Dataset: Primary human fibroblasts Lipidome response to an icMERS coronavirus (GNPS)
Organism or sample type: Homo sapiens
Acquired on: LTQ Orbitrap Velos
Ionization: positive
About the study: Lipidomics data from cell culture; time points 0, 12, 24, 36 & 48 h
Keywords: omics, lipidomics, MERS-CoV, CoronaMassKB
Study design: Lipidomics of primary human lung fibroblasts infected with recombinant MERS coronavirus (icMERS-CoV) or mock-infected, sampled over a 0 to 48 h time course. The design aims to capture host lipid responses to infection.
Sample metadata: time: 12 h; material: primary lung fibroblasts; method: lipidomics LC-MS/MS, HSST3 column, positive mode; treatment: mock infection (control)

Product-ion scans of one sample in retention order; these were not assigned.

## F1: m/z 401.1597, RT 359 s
119.021/39, 197.137/23, 211.072/21, 239.183/17, 247.144/17, 253.112/24, 255.147/25, 265.083/1000, 269.219/21, 271.218/18, 285.156/20, 311.277/18, 313.165/33, 327.172/43, 341.199/34, 355.298/19, 356.269/21, 365.376/32, 369.174/64, 371.228/142, 383.159/851, 384.137/48

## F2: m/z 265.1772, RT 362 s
119.026/48, 123.105/38, 129.002/34, 137.030/69, 149.054/248, 153.090/30, 181.140/37, 189.188/34, 191.035/47, 195.087/205, 201.155/42, 205.143/86, 207.101/86, 209.138/31, 219.181/127, 223.122/68, 229.217/125, 233.100/452, 234.054/52, 237.129/78, 247.133/1000, 248.090/45

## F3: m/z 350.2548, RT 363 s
99.079/58, 102.091/68, 106.891/70, 113.060/89, 115.075/61, 123.081/100, 138.126/89, 140.143/234, 149.060/152, 165.086/60, 215.777/64, 250.086/74, 258.141/57, 265.175/70, 266.150/432, 292.201/1000, 310.862/55, 314.176/72, 314.211/62, 332.195/281, 332.856/56, 335.211/53

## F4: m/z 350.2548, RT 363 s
123.054/71, 149.090/65, 183.176/49, 220.151/42, 248.206/44, 250.172/70, 266.147/155, 276.240/75, 287.199/136, 290.181/69, 291.137/53, 292.173/824, 293.334/70, 304.282/45, 305.296/64, 308.240/61, 314.200/73, 315.206/148, 318.250/181, 322.238/44, 332.209/1000, 333.211/419

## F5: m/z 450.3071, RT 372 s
99.034/49, 123.125/110, 265.324/56, 292.306/93, 345.271/50, 365.259/45, 369.294/100, 374.319/138, 376.358/74, 387.242/148, 390.271/106, 391.312/178, 392.256/1000, 394.193/56, 399.125/72, 405.281/101, 414.344/92, 415.262/249, 418.346/209, 432.296/718, 433.312/452, 441.530/395

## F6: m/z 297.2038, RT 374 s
102.074/67, 179.182/14, 193.228/13, 195.248/74, 196.105/1000, 196.894/36, 219.188/19, 223.164/29, 227.169/31, 233.233/15, 237.275/39, 239.249/23, 241.258/13, 251.274/42, 253.202/228, 261.187/49, 265.169/468, 266.128/14, 267.197/15, 269.260/21, 279.220/307, 280.176/18

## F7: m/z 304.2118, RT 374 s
113.059/64, 121.101/26, 135.081/22, 137.071/44, 137.095/30, 149.059/38, 171.080/26, 204.077/49, 211.133/24, 220.107/51, 220.143/110, 221.128/172, 228.145/38, 230.130/30, 233.150/714, 234.154/1000, 244.094/26, 248.128/45, 277.181/134, 286.144/50, 286.177/86, 286.203/23

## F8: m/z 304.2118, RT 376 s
113.054/64, 127.063/106, 169.138/196, 185.101/81, 211.127/457, 218.172/51, 219.208/78, 230.142/56, 233.152/315, 234.178/738, 244.224/49, 248.202/70, 251.184/181, 255.911/52, 258.185/80, 260.246/48, 268.155/77, 269.253/112, 272.259/97, 276.319/121, 286.151/1000, 287.123/614

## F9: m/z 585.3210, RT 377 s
207.108/44, 239.090/144, 271.140/74, 283.164/293, 285.250/38, 315.199/348, 359.225/135, 453.342/44, 455.361/27, 497.319/40, 504.477/55, 511.479/33, 521.418/71, 525.376/79, 527.404/58, 552.521/28, 553.384/1000, 554.324/59, 557.746/47, 567.453/141, 568.420/55, 573.835/33

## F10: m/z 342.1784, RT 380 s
91.063/44, 92.030/33, 213.032/133, 220.112/55, 235.148/41, 236.145/42, 254.254/32, 258.204/37, 266.245/29, 268.262/30, 282.156/25, 283.244/27, 284.226/35, 295.187/27, 297.218/83, 298.297/27, 306.300/33, 307.220/85, 309.350/25, 310.256/102, 324.207/393, 325.166/1000

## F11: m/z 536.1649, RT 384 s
147.065/35, 149.044/532, 151.072/118, 167.055/156, 195.098/37, 221.083/113, 223.063/90, 225.042/43, 233.150/26, 239.094/61, 277.176/50, 281.050/614, 299.061/1000, 309.202/33, 326.964/57, 341.017/70, 344.975/242, 353.229/90, 354.232/26, 355.069/24, 359.027/142, 415.035/364

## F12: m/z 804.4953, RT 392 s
199.098/67, 331.265/29, 375.287/30, 419.390/20, 437.384/14, 459.424/32, 485.410/17, 503.491/45, 529.539/33, 547.467/55, 591.498/30, 617.471/66, 619.686/38, 635.539/110, 679.586/27, 705.543/163, 721.919/19, 723.504/1000, 755.569/17, 772.553/21, 786.680/25, 787.601/18

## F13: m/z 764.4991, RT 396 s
199.123/178, 225.233/16, 243.188/21, 313.175/13, 331.221/121, 357.135/18, 375.282/39, 401.302/20, 419.336/29, 463.345/26, 489.355/23, 507.470/33, 533.440/13, 577.469/70, 579.707/30, 595.410/57, 639.597/16, 665.527/86, 681.895/19, 683.503/1000, 684.170/24, 723.683/36

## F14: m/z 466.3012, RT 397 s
123.118/37, 319.188/29, 378.355/50, 379.387/70, 381.241/37, 390.354/34, 392.304/109, 393.292/84, 403.405/28, 404.447/30, 406.347/87, 407.331/30, 408.288/366, 409.271/40, 410.218/32, 418.488/30, 419.353/292, 430.399/64, 431.327/75, 434.343/75, 448.305/1000, 449.292/340

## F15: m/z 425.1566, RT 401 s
175.107/28, 233.154/35, 237.189/25, 251.219/34, 277.091/39, 285.235/46, 291.294/24, 293.279/45, 309.293/58, 323.291/25, 351.300/71, 353.299/29, 354.293/154, 355.368/42, 365.272/106, 367.339/54, 379.401/91, 380.368/23, 390.228/183, 393.127/77, 407.292/176, 408.303/1000

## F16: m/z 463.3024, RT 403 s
157.052/137, 181.106/75, 305.154/141, 353.294/129, 369.274/500, 372.258/109, 375.399/81, 376.282/190, 387.251/592, 389.112/89, 403.239/137, 404.492/76, 405.244/677, 417.398/83, 418.322/73, 427.440/80, 428.333/124, 429.358/80, 431.312/204, 444.423/132, 445.340/777, 446.161/1000

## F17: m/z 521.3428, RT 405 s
123.095/102, 156.986/92, 181.128/245, 215.140/601, 263.250/57, 295.166/137, 339.304/447, 409.238/178, 411.418/69, 427.287/227, 444.506/126, 445.363/997, 457.484/81, 461.234/131, 463.321/1000, 485.398/97, 489.385/678, 491.436/117, 503.389/481, 504.316/122, 512.693/58, 521.342/272

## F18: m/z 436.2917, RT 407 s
97.126/76, 99.095/87, 113.127/67, 157.094/58, 292.347/72, 306.191/50, 322.972/97, 325.060/143, 327.027/61, 335.408/67, 363.392/53, 372.258/130, 373.296/692, 376.302/67, 378.336/407, 385.272/57, 391.372/184, 392.362/71, 401.343/225, 404.264/255, 418.461/1000, 419.298/255

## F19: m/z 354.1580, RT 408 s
164.132/46, 175.158/71, 222.171/146, 241.252/58, 253.254/52, 256.223/74, 278.289/46, 280.124/46, 293.236/57, 294.203/150, 295.284/66, 296.199/109, 298.211/50, 300.240/47, 308.266/63, 309.206/44, 318.247/156, 319.122/46, 322.267/158, 335.396/116, 336.226/1000, 337.245/292

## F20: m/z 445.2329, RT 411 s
195.114/38, 239.090/62, 253.102/62, 255.193/125, 295.147/205, 313.272/82, 329.164/139, 341.128/59, 357.311/58, 369.322/36, 371.258/60, 385.254/85, 386.272/37, 387.345/62, 399.364/34, 410.392/41, 413.252/184, 415.222/93, 426.329/39, 427.256/180, 428.217/87, 429.108/1000

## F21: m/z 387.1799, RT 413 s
96.996/33, 103.117/12, 105.028/1000, 109.004/27, 118.957/76, 126.980/198, 137.028/37, 144.981/54, 203.040/27, 215.004/21, 233.023/73, 245.044/66, 255.101/13, 263.075/271, 265.069/165, 281.059/745, 281.999/12, 313.226/13, 327.204/15, 355.255/13, 369.177/84, 370.230/19

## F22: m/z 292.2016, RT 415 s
131.096/33, 149.172/70, 163.146/34, 164.127/109, 170.120/59, 208.097/33, 209.099/480, 215.214/38, 216.209/32, 218.158/36, 219.075/39, 221.214/53, 232.261/61, 233.215/65, 234.188/93, 236.128/70, 248.169/50, 260.130/100, 264.162/51, 273.336/110, 274.152/1000, 275.079/305

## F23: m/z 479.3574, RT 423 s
273.243/42, 291.245/43, 307.200/52, 311.269/36, 367.346/39, 378.244/55, 391.430/62, 392.334/307, 393.142/36, 403.302/88, 405.336/50, 419.431/153, 420.359/58, 421.290/449, 433.321/70, 434.432/86, 443.435/57, 444.397/127, 447.223/210, 461.321/534, 462.387/1000, 470.804/119

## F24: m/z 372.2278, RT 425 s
242.092/13, 256.090/16, 260.241/14, 270.191/40, 271.145/13, 288.137/767, 289.105/87, 295.208/12, 298.237/24, 309.153/22, 312.181/46, 313.184/12, 314.270/14, 326.359/24, 327.168/94, 336.291/13, 337.149/33, 340.207/25, 354.195/409, 355.161/389, 356.114/58, 372.233/1000

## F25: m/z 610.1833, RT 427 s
149.044/184, 167.055/52, 221.083/252, 225.042/22, 239.094/173, 266.998/39, 281.050/132, 285.009/315, 299.061/238, 326.964/11, 339.037/12, 344.975/56, 355.068/1000, 359.028/14, 373.080/17, 400.983/108, 415.035/94, 418.994/91, 489.053/18

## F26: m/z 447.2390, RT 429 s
105.070/158, 106.073/75, 121.065/61, 123.080/59, 171.148/109, 181.023/1000, 181.082/58, 233.150/45, 239.124/53, 241.139/57, 255.118/92, 255.154/64, 265.175/89, 277.176/179, 289.104/920, 311.085/53, 313.163/53, 360.225/54, 387.203/82, 399.189/238, 400.194/335, 402.237/344

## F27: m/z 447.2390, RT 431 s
141.134/76, 181.087/166, 241.092/79, 289.149/673, 309.340/169, 327.323/74, 345.266/84, 353.355/76, 360.322/116, 371.441/83, 374.340/81, 383.303/87, 387.350/392, 388.315/510, 389.326/266, 399.282/76, 400.344/191, 402.366/360, 415.261/371, 429.282/778, 430.472/477, 431.169/1000

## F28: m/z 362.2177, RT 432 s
97.065/101, 99.044/145, 113.059/89, 278.063/986, 278.156/135, 278.182/89, 279.047/900, 279.170/274, 287.157/105, 288.046/219, 288.169/251, 292.201/1000, 320.196/369, 344.110/88, 344.232/707

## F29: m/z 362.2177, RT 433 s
97.032/90, 99.087/95, 101.109/56, 111.123/42, 112.994/101, 123.096/66, 157.087/66, 169.161/112, 181.152/39, 215.202/45, 261.163/66, 279.106/77, 292.235/49, 295.232/55, 302.269/63, 303.321/39, 320.280/72, 327.248/105, 330.271/96, 343.352/62, 344.260/508, 345.151/1000

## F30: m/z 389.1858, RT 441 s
105.062/870, 106.084/589, 107.112/133, 126.967/141, 128.019/130, 129.068/74, 234.002/66, 263.122/59, 264.168/148, 265.173/300, 266.094/91, 267.089/128, 281.177/126, 282.161/470, 283.088/630, 329.246/119, 333.190/1000, 343.271/82, 357.187/151, 370.311/69, 371.234/475, 372.249/150
